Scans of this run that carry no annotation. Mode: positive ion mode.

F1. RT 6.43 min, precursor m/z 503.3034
LARGE | 124.0797, 133.0860, 196.0854
MEDIUM | 131.0592, 137.0611, 146.0933, 152.0605, 161.0644, 174.0723, 175.0858, 177.1112, 189.0433, 219.1098, 233.0710

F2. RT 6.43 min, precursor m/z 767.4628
LARGE | 102.0663, 124.0794, 133.0848, 166.0885, 177.1113
MEDIUM | 144.0769, 168.1056, 175.0927, 188.1042, 190.1200, 221.1357, 507.2689, 765.2134, 765.6432

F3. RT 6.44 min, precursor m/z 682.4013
LARGE | 133.0856, 177.1105
MEDIUM | 102.0667, 124.0806, 131.0578, 144.0765, 146.0928, 166.0878, 168.1060, 188.1021, 232.1248
SMALL | 155.0988, 221.1372, 233.0689

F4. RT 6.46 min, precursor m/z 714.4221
LARGE | 133.0855, 144.0760, 177.1115
MEDIUM | 102.0674, 124.0806, 146.0919, 166.0882, 188.1009, 210.1142, 221.1352, 232.1276, 233.0707, 265.1484, 287.1439

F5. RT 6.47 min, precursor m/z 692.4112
LARGE | 124.0797, 133.0852, 144.0758, 177.1112
MEDIUM | 102.0680, 146.0931, 166.0895, 188.1011, 210.1154, 221.1396, 243.1187
SMALL | 131.0695, 199.0930, 540.0118

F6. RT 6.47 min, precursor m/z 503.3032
LARGE | 102.0669, 133.0843, 144.0736, 145.0167, 152.0588, 177.1128, 262.1233
MEDIUM | 174.0725, 175.0853, 187.0288, 189.0456, 196.0804, 233.0729, 481.2546

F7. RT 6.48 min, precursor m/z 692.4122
LARGE | 102.0666, 124.0799, 133.0853, 144.0753, 177.1112
MEDIUM | 146.0925, 166.0880, 168.1043, 178.1155, 188.1019, 196.0859, 210.1167, 221.1362, 232.1259

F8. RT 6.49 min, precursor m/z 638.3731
LARGE | 133.0855, 177.1116
MEDIUM | 102.0657, 124.0795, 144.0767, 146.0930, 155.1005, 166.0898, 188.1031, 210.1156, 233.0703
SMALL | 232.1294, 262.1245, 613.3403

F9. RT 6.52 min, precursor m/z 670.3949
LARGE | 133.0856, 144.0764, 177.1113
MEDIUM | 102.0665, 124.0787, 146.0937, 159.1035, 166.0869, 168.1091, 188.1014, 190.1177, 196.0845, 221.1372
SMALL | 152.0596

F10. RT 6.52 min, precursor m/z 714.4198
LARGE | 133.0860, 144.0757, 177.1114
MEDIUM | 102.0671, 124.0804, 131.0631, 146.0916, 166.0881, 168.1046, 190.1198, 210.1172, 221.1404, 232.1273, 375.1945

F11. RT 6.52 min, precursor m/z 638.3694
LARGE | 102.0671, 124.0792, 133.0858, 177.1111
MEDIUM | 137.0628, 144.0774, 146.0928, 155.0984, 166.0892, 188.1012, 210.1157, 221.1405, 277.0933, 437.2350

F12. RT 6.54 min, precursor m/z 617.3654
LARGE | 133.0856
MEDIUM | 102.0663, 124.0795, 144.0761, 146.0933, 166.0888, 168.1058, 177.1105, 178.1138, 188.1018, 210.1175, 221.1411, 233.0686, 540.0064

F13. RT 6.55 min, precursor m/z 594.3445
LARGE | 102.0668, 124.0794, 133.0853, 166.0897, 177.1125
MEDIUM | 131.0619, 137.0610, 144.0762, 146.0927, 188.1015, 221.1376, 233.0643, 240.1102, 287.1409

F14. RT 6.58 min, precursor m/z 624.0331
LARGE | 622.0284
SMALL | 393.9704, 413.9774, 455.9875, 475.9940, 477.9881, 540.0043, 558.0147, 624.0342

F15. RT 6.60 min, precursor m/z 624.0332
LARGE | 622.0292
SMALL | 393.9699, 455.9871, 475.9908, 477.9879, 540.0060, 558.0173, 624.0301

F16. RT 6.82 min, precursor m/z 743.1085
LARGE | 120.0803, 129.1002, 136.0742, 716.4323, 716.9440
MEDIUM | 159.0918, 171.0772, 186.1210, 187.0688, 240.1347, 244.1031, 273.1543, 285.1432, 436.2349

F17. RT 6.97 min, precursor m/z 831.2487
LARGE | 120.0796, 129.1022
MEDIUM | 104.0515, 136.0744, 186.1243, 216.0979, 259.1066, 356.1415, 573.8757, 716.4384, 716.9457, 717.4443, 806.4399, 823.5058

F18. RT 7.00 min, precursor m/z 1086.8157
LARGE | 120.0805, 716.4433, 823.5156
MEDIUM | 129.1003, 211.1050, 215.1402, 259.1057, 387.1819, 824.0067, 824.4863, 824.5185, 889.0270, 1047.5996, 1048.1069

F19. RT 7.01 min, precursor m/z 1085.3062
LARGE | 120.0800, 129.1025, 356.1476, 716.4485, 824.0134
MEDIUM | 215.1391, 216.0959, 287.1019, 541.2708, 630.4124, 659.8969, 716.9501, 824.5140, 889.5381

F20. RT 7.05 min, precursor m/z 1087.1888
LARGE | 129.1006
MEDIUM | 120.0790, 171.1140, 201.1172, 215.0495, 216.0955, 259.1081, 716.4498, 773.4810, 823.4921, 824.0061, 889.5340, 890.0104, 1047.1259

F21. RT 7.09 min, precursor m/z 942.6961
LARGE | 120.0799, 129.1010, 716.9376, 824.0084
MEDIUM | 199.0732, 259.1057, 716.4366, 717.4525, 773.4926, 823.5142, 824.4974, 840.3970, 889.5353, 939.5309

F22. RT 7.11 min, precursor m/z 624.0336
LARGE | 622.0291
SMALL | 393.9695, 415.9720, 455.9874, 475.9913, 477.9879, 540.0055, 541.0088, 558.0157, 624.0314

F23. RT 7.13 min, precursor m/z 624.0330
LARGE | 622.0290
SMALL | 475.9928, 477.9883, 540.0051, 558.0139, 624.0320

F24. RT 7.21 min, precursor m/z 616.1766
LARGE | 616.1772
MEDIUM | 557.1640, 558.1673
SMALL | 155.1279, 166.0853, 306.9997, 354.9349, 498.1340, 498.1683, 536.3043, 555.1636, 559.1669, 588.6595, 614.1780

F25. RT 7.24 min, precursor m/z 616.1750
LARGE | 616.1744
MEDIUM | 557.1634, 558.1644
SMALL | 196.8491, 349.9586, 399.4353, 498.1573, 499.1534, 555.1653, 556.2054, 557.2402, 558.0114, 560.1808, 614.1732

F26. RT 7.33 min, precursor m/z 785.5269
LARGE | 120.0792
MEDIUM | 110.0710, 129.1027, 141.1040, 186.0851, 187.0719, 187.1464, 201.1236, 204.1163, 216.0988, 321.1993, 459.2559, 717.4469, 773.9734

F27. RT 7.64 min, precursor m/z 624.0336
LARGE | 622.0287
SMALL | 393.9686, 455.9850, 475.9933, 477.9882, 540.0048, 558.0156, 624.0327

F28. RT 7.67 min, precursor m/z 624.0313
LARGE | 622.0291
SMALL | 393.9707, 455.9870, 475.9920, 477.9901, 540.0059, 558.0153, 624.0305

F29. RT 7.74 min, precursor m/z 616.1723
LARGE | 616.1721
MEDIUM | 557.1606, 558.1641
SMALL | 137.0681, 194.8659, 245.9240, 328.1059, 347.0121, 383.1766, 473.9453, 498.1550, 505.0457, 524.0053, 614.1653

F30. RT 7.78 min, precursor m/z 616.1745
LARGE | 616.1756
MEDIUM | 557.1595, 558.1658
SMALL | 164.0805, 185.1334, 249.0895, 281.1631, 411.3601, 521.2117, 555.1715, 556.1692, 559.1566, 559.1847, 614.1736

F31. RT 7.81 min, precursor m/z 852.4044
LARGE | 437.1942
MEDIUM | 120.0820, 129.1008, 157.1296, 229.1181, 438.1924, 461.2447
SMALL | 88.9114, 136.0773, 159.1136, 203.0940, 373.1592, 401.9769, 595.9784

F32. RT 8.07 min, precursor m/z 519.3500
LARGE | 519.3514
MEDIUM | 184.0706
SMALL | 168.8748, 217.0536, 225.1022, 257.9590, 269.0786, 275.9054, 323.2359, 326.9103, 338.9845, 342.1615, 354.9314, 417.4415

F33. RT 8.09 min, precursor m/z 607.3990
LARGE | 607.3992
SMALL | 168.1049, 195.0717, 215.8882, 229.0429, 329.0621, 333.9867, 365.9566, 403.8107, 426.0448, 452.8852, 458.6934, 473.8025, 597.4955

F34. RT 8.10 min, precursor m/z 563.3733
LARGE | 563.3707
SMALL | 136.9167, 190.9519, 198.0069, 237.2199, 292.9544, 356.2224, 356.9327, 368.9973, 391.9531, 446.1802, 451.9243, 473.6549, 533.1752

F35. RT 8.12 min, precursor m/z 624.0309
LARGE | 622.0284
SMALL | 393.9701, 413.9754, 415.9723, 455.9867, 475.9915, 477.9898, 540.0052, 541.0034, 558.0173, 624.0314

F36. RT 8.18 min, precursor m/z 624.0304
LARGE | 622.0283
SMALL | 331.9536, 393.9703, 415.9710, 455.9852, 475.9913, 477.9888, 540.0044, 558.0156, 624.0316

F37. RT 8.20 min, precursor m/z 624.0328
LARGE | 622.0287
SMALL | 331.9526, 393.9710, 413.9762, 455.9855, 475.9915, 477.9890, 540.0059, 558.0150, 624.0302

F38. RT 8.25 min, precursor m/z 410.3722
LARGE | 348.3275, 376.3224
MEDIUM | 161.1281, 238.2153, 338.3417, 342.2426, 342.8688, 350.3421, 367.3674
SMALL | 136.9284, 225.1443, 248.9044, 290.9244, 315.3146

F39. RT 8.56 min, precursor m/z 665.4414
LARGE | 665.4417
MEDIUM | 622.0261
SMALL | 98.9655, 129.1019, 161.9816, 166.0905, 187.0856, 255.9459, 355.1376, 502.1966, 504.5852, 511.1019, 556.3202, 650.2913

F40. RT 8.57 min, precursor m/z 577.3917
LARGE | 577.3912
SMALL | 181.0264, 184.0699, 194.1001, 198.9266, 223.1210, 290.9244, 305.0851, 313.2147, 393.4796, 427.2330, 435.9836, 446.2477, 478.2602

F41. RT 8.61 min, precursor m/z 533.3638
LARGE | 533.3661
SMALL | 98.9854, 173.9427, 254.8806, 277.0969, 329.8714, 350.8639, 352.8687, 372.0546, 381.1811, 381.3870, 439.0833, 443.7036, 471.2404

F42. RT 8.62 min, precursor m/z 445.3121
LARGE | 445.3097
SMALL | 138.9175, 138.9550, 197.9650, 225.0396, 255.8410, 313.2015, 331.9132, 355.4192, 364.8004, 401.1517, 419.1711, 430.9392, 443.3304

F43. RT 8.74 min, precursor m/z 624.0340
LARGE | 622.0289
SMALL | 393.9709, 415.9711, 455.9867, 475.9930, 477.9889, 540.0038, 558.0162, 624.0333

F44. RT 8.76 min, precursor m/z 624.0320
LARGE | 622.0290
SMALL | 393.9712, 475.9931, 477.9879, 540.0057, 558.0154, 624.0337

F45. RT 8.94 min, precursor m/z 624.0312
LARGE | 622.0287
SMALL | 393.9698, 455.9881, 475.9924, 477.9886, 540.0049, 558.0149, 624.0316

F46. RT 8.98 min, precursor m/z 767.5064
LARGE | 767.5101
MEDIUM | 104.1051, 129.1020, 173.1246, 622.0225, 623.0283, 654.0065
SMALL | 223.1595, 258.1476, 391.2008, 401.7456, 635.5663, 675.6456, 765.7789

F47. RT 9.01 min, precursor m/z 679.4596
LARGE | 679.4587
MEDIUM | 622.0305
SMALL | 104.1070, 184.0750, 192.0865, 219.1053, 260.0891, 320.1233, 331.4129, 349.9063, 386.9220, 486.6683, 501.1845, 527.8760

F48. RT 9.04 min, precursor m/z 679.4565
LARGE | 679.4583
SMALL | 102.0642, 166.0854, 187.0258, 209.1112, 223.1239, 312.1333, 353.6502, 395.2461, 530.6977, 563.2657, 585.8867, 622.0225, 665.3647

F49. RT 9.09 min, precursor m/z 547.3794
LARGE | 547.3771
SMALL | 131.0609, 184.0751, 185.0144, 216.9949, 255.1251, 340.0589, 362.8868, 365.7891, 386.1237, 459.2260, 477.2181, 485.2534, 493.4309

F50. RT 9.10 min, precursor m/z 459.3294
LARGE | 459.3256
SMALL | 136.9228, 154.9445, 159.9842, 189.0070, 214.9592, 235.9000, 255.9841, 266.0867, 267.1429, 290.9208, 312.9601, 335.3993, 349.1397

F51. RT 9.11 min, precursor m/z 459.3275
LARGE | 459.3296
SMALL | 136.9232, 222.9188, 287.9649, 295.9665, 317.2039, 324.0593, 352.1547, 374.9968, 377.2664, 388.2776, 400.0241, 417.2428, 457.1644

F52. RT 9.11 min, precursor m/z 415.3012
LARGE | 415.3007
SMALL | 110.0711, 136.9229, 145.0521, 154.9297, 182.9169, 216.9363, 240.9558, 263.9742, 271.2018, 294.0932, 304.9193, 305.0850, 386.9728

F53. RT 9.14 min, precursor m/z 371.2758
LARGE | 371.2747
MEDIUM | 229.9164, 247.9317
SMALL | 125.9957, 195.8535, 219.0814, 248.9011, 255.7772, 271.9328, 285.0711, 288.0831, 313.9451, 328.0014, 355.9510

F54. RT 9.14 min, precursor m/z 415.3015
LARGE | 415.3026
SMALL | 117.9368, 160.9801, 172.9440, 187.1455, 211.9642, 222.0223, 270.8902, 333.1376, 351.0948, 351.1494, 354.0844, 383.0715, 394.7831

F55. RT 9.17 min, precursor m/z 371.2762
LARGE | 371.2742
MEDIUM | 120.9821, 210.9166, 239.0257, 248.0008, 279.9331, 303.0998, 304.8834, 310.9389, 327.9982, 331.9646, 332.9726
SMALL | 247.9305, 280.9730

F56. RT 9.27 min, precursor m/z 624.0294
LARGE | 622.0284
SMALL | 331.9526, 393.9706, 413.9759, 475.9931, 477.9884, 540.0036, 558.0140, 624.0309

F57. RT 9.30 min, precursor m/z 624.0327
LARGE | 622.0287
SMALL | 331.9522, 393.9718, 413.9755, 455.9832, 475.9932, 477.9865, 540.0045, 558.0145, 624.0317

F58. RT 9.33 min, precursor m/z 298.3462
LARGE | 298.3440
SMALL | 95.0841, 117.9390, 119.0786, 132.9956, 140.9256, 158.9293, 168.9343, 186.2208, 186.9333, 212.9565, 252.1269, 256.8703, 257.2500

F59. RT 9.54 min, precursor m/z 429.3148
LARGE | 429.3147
MEDIUM | 315.2798, 407.8239
SMALL | 118.0060, 125.0946, 198.9237, 218.9371, 246.8738, 275.9053, 281.8377, 296.1857, 305.0676, 321.2190, 330.2473

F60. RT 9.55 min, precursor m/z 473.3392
LARGE | 473.3453
MEDIUM | 242.9650, 403.0391
SMALL | 99.0784, 119.0873, 169.0645, 175.0231, 181.8982, 194.9688, 238.0606, 334.1794, 336.8698, 360.1812, 421.1989

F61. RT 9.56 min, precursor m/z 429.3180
LARGE | 429.3163
SMALL | 113.0011, 135.0785, 193.0781, 198.0460, 219.0284, 250.9399, 260.8373, 266.0477, 270.9449, 311.9399, 348.0398, 360.6647, 411.9901

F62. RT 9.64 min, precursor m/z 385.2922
LARGE | 385.2917
MEDIUM | 328.8600
SMALL | 120.9909, 137.9971, 164.9486, 212.8926, 215.0586, 235.9099, 240.9250, 250.0046, 270.0165, 279.8967, 290.3103, 320.0415

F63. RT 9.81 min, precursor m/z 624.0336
LARGE | 622.0286
SMALL | 331.9533, 393.9715, 413.9744, 455.9871, 475.9922, 477.9892, 540.0055, 541.0085, 558.0159, 624.0336

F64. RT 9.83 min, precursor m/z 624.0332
LARGE | 622.0291
SMALL | 331.9522, 393.9705, 413.9754, 415.9732, 455.9852, 475.9931, 477.9878, 540.0055, 558.0146, 624.0327

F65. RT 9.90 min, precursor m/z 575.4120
LARGE | 575.4120
SMALL | 131.0586, 189.0070, 213.0900, 329.9001, 370.9633, 380.9710, 383.0287, 410.9769, 411.1141, 441.7101, 449.1826, 451.0996, 516.1175

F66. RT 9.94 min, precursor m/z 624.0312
LARGE | 622.0288
SMALL | 331.9547, 393.9690, 413.9765, 415.9711, 455.9867, 475.9923, 477.9887, 540.0054, 541.0063, 558.0162, 624.0345

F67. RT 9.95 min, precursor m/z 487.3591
LARGE | 487.3574
MEDIUM | 150.9453
SMALL | 60.9417, 118.9176, 136.9318, 137.0029, 186.9686, 223.9898, 303.9563, 338.9112, 360.8500, 383.1534, 433.1910, 471.2122

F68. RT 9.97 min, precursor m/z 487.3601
LARGE | 487.3625
SMALL | 173.0434, 198.9012, 206.9754, 210.9713, 259.9058, 305.0258, 328.0050, 346.9231, 354.3429, 406.1375, 423.1759, 431.8689, 476.2184

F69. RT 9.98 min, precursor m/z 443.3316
LARGE | 443.3311
MEDIUM | 136.9225
SMALL | 149.9173, 157.9792, 172.9381, 232.9327, 255.2141, 265.0262, 296.9362, 317.2135, 320.7859, 323.2215, 359.2069, 361.1745

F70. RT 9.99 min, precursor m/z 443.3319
LARGE | 443.3325
SMALL | 136.9190, 173.9952, 245.2941, 260.0345, 277.9422, 286.3495, 346.9455, 349.0171, 355.2127, 377.1235, 383.1972, 395.0878, 425.8764

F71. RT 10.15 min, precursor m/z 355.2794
LARGE | 355.2800
SMALL | 133.9644, 134.8819, 136.9423, 149.0778, 165.0380, 188.9184, 193.8976, 201.9441, 207.9242, 230.9444, 315.1751, 336.1980, 346.8491

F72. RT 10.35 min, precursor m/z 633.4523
LARGE | 633.4517
SMALL | 303.1934, 327.1513, 341.8154, 441.4841, 447.1896, 461.1389, 472.3653, 486.8394, 487.3797, 521.0347, 532.1691, 584.5721, 622.0389

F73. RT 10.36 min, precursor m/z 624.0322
LARGE | 622.0283
SMALL | 393.9702, 455.9877, 475.9918, 477.9883, 540.0054, 558.0146, 624.0331

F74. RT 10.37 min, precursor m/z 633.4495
LARGE | 633.4504
SMALL | 113.9615, 268.8761, 290.9581, 303.1656, 367.3436, 405.8647, 442.2580, 499.9731, 506.1063, 526.1305, 533.3817, 545.0879, 548.1403

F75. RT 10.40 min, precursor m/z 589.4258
LARGE | 589.4270
MEDIUM | 310.9635
SMALL | 194.9883, 228.9104, 237.0667, 271.2212, 314.9702, 340.1801, 373.8916, 389.0938, 486.4576, 503.1424, 558.0121, 559.0509

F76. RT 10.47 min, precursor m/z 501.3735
LARGE | 501.3708
SMALL | 117.9606, 181.0510, 187.9823, 269.0949, 281.1866, 299.9171, 303.8311, 341.1608, 350.8935, 358.9471, 383.0404, 417.9051, 429.8200

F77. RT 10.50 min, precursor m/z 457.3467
LARGE | 457.3483
MEDIUM | 295.1961
SMALL | 169.0274, 170.0298, 202.8938, 261.1445, 262.8922, 266.8698, 270.9558, 331.2048, 341.0690, 341.9701, 346.9195, 419.9378

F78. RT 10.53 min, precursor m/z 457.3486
LARGE | 457.3456
SMALL | 113.0014, 169.0261, 171.0368, 252.0383, 292.9591, 295.1808, 313.2084, 315.1614, 328.9466, 332.3556, 338.6585, 399.1013, 419.1059

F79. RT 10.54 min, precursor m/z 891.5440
LARGE | 891.5415
MEDIUM | 234.1341, 341.3098, 452.9530, 547.6049, 622.0167, 628.5293, 628.5765, 629.5432, 656.2379, 730.8835, 739.9614, 778.1987, 786.9117

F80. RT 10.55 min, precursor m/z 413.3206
LARGE | 413.3210
SMALL | 95.0822, 150.0539, 151.1799, 163.0157, 177.9102, 186.9061, 206.9755, 241.0390, 249.0834, 295.1945, 299.8965, 319.2064, 390.0445

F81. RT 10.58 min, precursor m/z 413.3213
LARGE | 413.3230
MEDIUM | 376.3091, 377.3184
SMALL | 115.9575, 165.0125, 191.0180, 199.1708, 214.9506, 220.8910, 239.9868, 286.0769, 332.2214, 360.2582, 402.3164

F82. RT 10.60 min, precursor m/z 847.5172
LARGE | 847.5201
MEDIUM | 568.2126, 622.0257
SMALL | 149.1070, 169.0300, 185.1552, 365.1957, 425.9833, 460.7033, 464.0671, 478.3231, 522.9493, 647.5134, 767.0079

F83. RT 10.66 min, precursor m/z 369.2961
LARGE | 369.2950
MEDIUM | 229.9188, 309.9536
SMALL | 125.9890, 176.9505, 182.9689, 188.9145, 205.8660, 256.8287, 260.9435, 270.9067, 276.9907, 331.0036, 331.9565

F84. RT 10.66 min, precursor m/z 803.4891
LARGE | 803.4904
SMALL | 184.0670, 186.0771, 388.9643, 427.3028, 441.6892, 485.1021, 502.0314, 508.9760, 519.9089, 536.5859, 539.7392, 651.5558, 785.4385

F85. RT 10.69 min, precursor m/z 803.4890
LARGE | 803.4882
SMALL | 110.0690, 184.0822, 198.1749, 212.0541, 267.2601, 285.1215, 313.2596, 568.1082, 581.3912, 618.0825, 656.6356, 692.2595, 741.9713

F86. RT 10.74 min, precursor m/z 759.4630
LARGE | 184.0735, 759.4647
SMALL | 162.9939, 185.0756, 231.2137, 236.9289, 351.1733, 440.3477, 464.8048, 467.3613, 477.2529, 501.4030, 610.0193, 691.7151

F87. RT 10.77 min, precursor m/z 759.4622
LARGE | 184.0724, 759.4667
SMALL | 157.0625, 167.0384, 267.2732, 268.8764, 469.1615, 533.1478, 565.1238, 573.4717, 579.5261, 601.0327, 638.0627, 741.8469

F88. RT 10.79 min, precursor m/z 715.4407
LARGE | 715.4366
MEDIUM | 187.7914, 365.8501, 622.0226
SMALL | 216.9745, 228.0711, 359.0490, 398.7238, 428.1013, 455.3409, 474.8516, 489.7290, 549.3062, 656.7479

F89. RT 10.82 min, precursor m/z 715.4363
LARGE | 715.4335
MEDIUM | 133.0874, 168.0379
SMALL | 227.0923, 346.0823, 421.8487, 500.1603, 528.2603, 568.1841, 591.7253, 665.8732, 670.4105, 699.3729, 704.7993

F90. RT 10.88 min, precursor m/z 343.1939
LARGE | 343.1931
SMALL | 105.0026, 115.9417, 121.1004, 147.0460, 165.0227, 189.0590, 189.1630, 197.0502, 198.0545, 205.0957, 211.0595, 217.1293, 341.2883

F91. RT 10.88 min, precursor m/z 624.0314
LARGE | 622.0288
SMALL | 331.9539, 343.1940, 393.9696, 413.9744, 415.9723, 455.9875, 475.9939, 477.9882, 540.0041, 541.0059, 558.0154, 624.0337

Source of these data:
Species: Homo sapiens
Acquired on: maXis
Study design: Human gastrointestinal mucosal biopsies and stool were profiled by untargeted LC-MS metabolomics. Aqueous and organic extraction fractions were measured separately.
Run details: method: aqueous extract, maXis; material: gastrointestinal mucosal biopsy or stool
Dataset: Human dataset
